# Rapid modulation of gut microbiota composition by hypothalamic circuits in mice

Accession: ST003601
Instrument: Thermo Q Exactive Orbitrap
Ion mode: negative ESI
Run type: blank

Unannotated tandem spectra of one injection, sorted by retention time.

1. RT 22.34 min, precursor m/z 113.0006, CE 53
68.9959: 100

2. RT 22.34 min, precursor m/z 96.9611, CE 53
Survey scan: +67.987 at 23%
96.9611: 100; 78.9595: 45; 79.9578: 43; 69.8894: 5; 61.0482: 5

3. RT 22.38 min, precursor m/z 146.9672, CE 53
61.9883: 100

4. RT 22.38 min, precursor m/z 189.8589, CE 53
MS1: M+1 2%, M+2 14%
61.9883: 100; 143.8665: 60; 161.8770: 41

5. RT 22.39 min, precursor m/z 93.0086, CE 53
82.4758: 100; 64.2059: 85; 66.6189: 65

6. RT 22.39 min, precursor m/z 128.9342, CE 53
84.9437: 100; 91.9903: 11; 85.7844: 8; 67.1122: 7; 75.4522: 7

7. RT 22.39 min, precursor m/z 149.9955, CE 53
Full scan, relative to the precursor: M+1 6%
149.9962: 100; 85.3777: 73; 59.6321: 71; 130.1355: 71; 71.6230: 66; 61.3034: 62; 121.5245: 61; 58.7275: 58
51.6228: 56; 62.7339: 55

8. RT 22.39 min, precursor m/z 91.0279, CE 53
88.0820: 100; 84.2200: 95; 71.4928: 90; 50.5567: 89; 71.0596: 89; 72.1941: 86; 53.4181: 84; 50.5103: 84

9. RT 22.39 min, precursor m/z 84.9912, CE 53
84.9912: 100; 69.2563: 10; 55.9065: 10; 72.5743: 10

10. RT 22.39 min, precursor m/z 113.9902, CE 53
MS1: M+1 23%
68.9958: 100; 69.9993: 67; 101.6463: 18; 74.4976: 17; 90.6223: 16; 71.6306: 15; 51.8460: 14; 50.4445: 14
80.3346: 14; 79.4800: 14; 84.0229: 13; 57.4049: 13; 56.4563: 12

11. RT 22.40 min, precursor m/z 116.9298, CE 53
99.9267: 100; 116.9298: 44; 91.9913: 25; 78.9543: 14

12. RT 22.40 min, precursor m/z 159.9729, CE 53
61.9883: 100; 141.8697: 15

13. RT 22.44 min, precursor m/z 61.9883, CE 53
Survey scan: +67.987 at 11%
61.9883: 100

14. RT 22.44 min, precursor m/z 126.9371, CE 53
82.9466: 100; 97.9098: 5; 50.9612: 4

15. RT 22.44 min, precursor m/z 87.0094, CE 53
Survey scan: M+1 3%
87.0098: 100; 74.8404: 35; 62.3814: 32; 61.8567: 31

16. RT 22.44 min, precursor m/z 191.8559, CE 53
61.9883: 100; 145.8637: 59; 163.8745: 26; 91.9896: 12; 144.9010: 9; 78.0706: 9; 52.0321: 9; 84.9239: 8
84.8991: 8; 53.0058: 8

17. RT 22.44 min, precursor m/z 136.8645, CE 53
136.8641: 100; 93.0352: 32; 81.8515: 10; 59.8082: 9

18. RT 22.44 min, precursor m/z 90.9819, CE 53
61.5267: 100; 59.0260: 89; 71.5479: 84; 51.8129: 83; 75.2425: 82; 85.5860: 79

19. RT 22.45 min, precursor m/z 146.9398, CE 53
61.9883: 100

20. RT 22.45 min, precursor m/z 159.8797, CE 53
61.9883: 100; 141.8695: 12; 159.8800: 7; 91.9902: 5

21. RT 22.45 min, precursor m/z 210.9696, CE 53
68.9959: 100; 112.9868: 15; 186.7411: 12; 124.4420: 12; 52.6294: 11; 116.6143: 11; 54.5527: 10; 61.2386: 10
63.1029: 9; 55.6187: 9

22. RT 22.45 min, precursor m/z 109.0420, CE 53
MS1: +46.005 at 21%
67.0302: 100; 80.1090: 72; 98.0000: 69

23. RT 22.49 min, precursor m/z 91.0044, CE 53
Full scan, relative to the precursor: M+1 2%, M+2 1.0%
77.8636: 100; 75.6061: 97; 73.2720: 92; 60.0430: 92

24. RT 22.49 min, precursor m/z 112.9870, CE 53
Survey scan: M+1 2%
68.9958: 100

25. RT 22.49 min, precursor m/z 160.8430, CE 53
160.8430: 100; 72.9629: 12; 110.8927: 12; 63.9308: 11; 105.8923: 10

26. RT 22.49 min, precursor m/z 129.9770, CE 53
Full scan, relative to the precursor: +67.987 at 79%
61.9883: 100

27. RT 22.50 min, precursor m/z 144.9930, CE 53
80.9964: 100; 98.9728: 32; 91.9899: 30; 78.9662: 27

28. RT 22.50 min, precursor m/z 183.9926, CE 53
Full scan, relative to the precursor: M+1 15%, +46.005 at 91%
68.9958: 100; 69.9994: 43; 113.9903: 24; 112.9869: 17; 61.9883: 8; 89.9481: 7; 80.9272: 6

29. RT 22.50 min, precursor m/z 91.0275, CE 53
60.7012: 100; 54.6987: 98; 75.7158: 98; 54.2219: 89

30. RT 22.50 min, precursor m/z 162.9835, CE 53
61.9883: 100; 118.9938: 53; 91.9921: 19; 131.0019: 16; 79.9844: 16; 91.0051: 15

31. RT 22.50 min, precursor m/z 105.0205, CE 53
59.0138: 100; 91.9907: 23; 59.0164: 16; 75.0193: 12

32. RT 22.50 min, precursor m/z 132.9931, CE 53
68.9958: 100; 112.9869: 27; 56.9452: 13

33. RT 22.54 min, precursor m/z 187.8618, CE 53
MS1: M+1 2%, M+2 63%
61.9884: 100; 141.8693: 58; 159.8799: 37; 187.8619: 6

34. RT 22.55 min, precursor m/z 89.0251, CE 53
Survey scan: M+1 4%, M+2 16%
89.0251: 100; 59.0139: 3; 57.8589: 3; 73.8203: 3; 62.8629: 3

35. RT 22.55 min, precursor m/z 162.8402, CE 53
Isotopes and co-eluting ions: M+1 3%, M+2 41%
162.8404: 100; 61.9883: 61; 118.9942: 26; 154.1246: 12

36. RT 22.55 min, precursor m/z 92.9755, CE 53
90.1018: 100; 80.9216: 93; 70.9896: 82

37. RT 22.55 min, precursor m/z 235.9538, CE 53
61.9884: 100

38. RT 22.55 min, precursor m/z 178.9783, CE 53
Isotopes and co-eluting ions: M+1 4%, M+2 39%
84.9912: 100; 91.9909: 7; 89.1009: 6; 77.9704: 5

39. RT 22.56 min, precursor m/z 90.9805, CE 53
61.6052: 100; 57.7625: 98; 64.9755: 92; 55.1670: 85; 53.3438: 83; 83.1805: 82; 55.8789: 80; 52.0711: 77

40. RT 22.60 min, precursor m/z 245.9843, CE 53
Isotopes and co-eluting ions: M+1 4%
61.9883: 100

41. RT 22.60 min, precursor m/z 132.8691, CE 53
132.8692: 100; 68.9959: 34; 91.9900: 9; 69.9272: 4

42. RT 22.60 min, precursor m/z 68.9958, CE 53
68.9961: 100; 66.7529: 92; 51.2219: 80; 55.0873: 78

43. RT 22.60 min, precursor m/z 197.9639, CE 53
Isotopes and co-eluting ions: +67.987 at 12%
61.9883: 100; 68.9958: 22; 103.9776: 6

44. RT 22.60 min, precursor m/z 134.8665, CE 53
134.8669: 100; 91.9918: 7; 89.0251: 4; 77.0273: 4

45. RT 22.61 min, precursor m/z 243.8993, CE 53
61.9884: 100; 91.9924: 6; 149.0340: 5; 89.9261: 4; 103.9213: 4

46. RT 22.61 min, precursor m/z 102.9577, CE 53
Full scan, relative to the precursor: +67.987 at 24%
59.0139: 100; 66.9495: 48; 62.5073: 42; 57.1647: 39

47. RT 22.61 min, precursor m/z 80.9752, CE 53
67.0691: 100; 70.4914: 96; 69.2071: 94; 56.3910: 91; 51.3236: 75

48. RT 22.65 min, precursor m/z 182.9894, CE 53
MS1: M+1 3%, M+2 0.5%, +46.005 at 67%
68.9959: 100; 112.9872: 25

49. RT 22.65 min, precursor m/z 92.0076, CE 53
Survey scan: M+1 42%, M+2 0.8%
56.5177: 100; 71.6036: 94; 86.7687: 90; 80.5593: 85; 67.8274: 85; 67.7749: 80; 54.2860: 78; 59.7481: 74

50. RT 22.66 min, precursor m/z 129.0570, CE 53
84.9438: 100; 91.9895: 17; 84.9489: 13; 61.9883: 9

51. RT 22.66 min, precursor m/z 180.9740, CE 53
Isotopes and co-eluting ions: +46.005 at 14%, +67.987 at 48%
92.9209: 100; 83.0257: 95; 61.9885: 45; 57.9663: 29
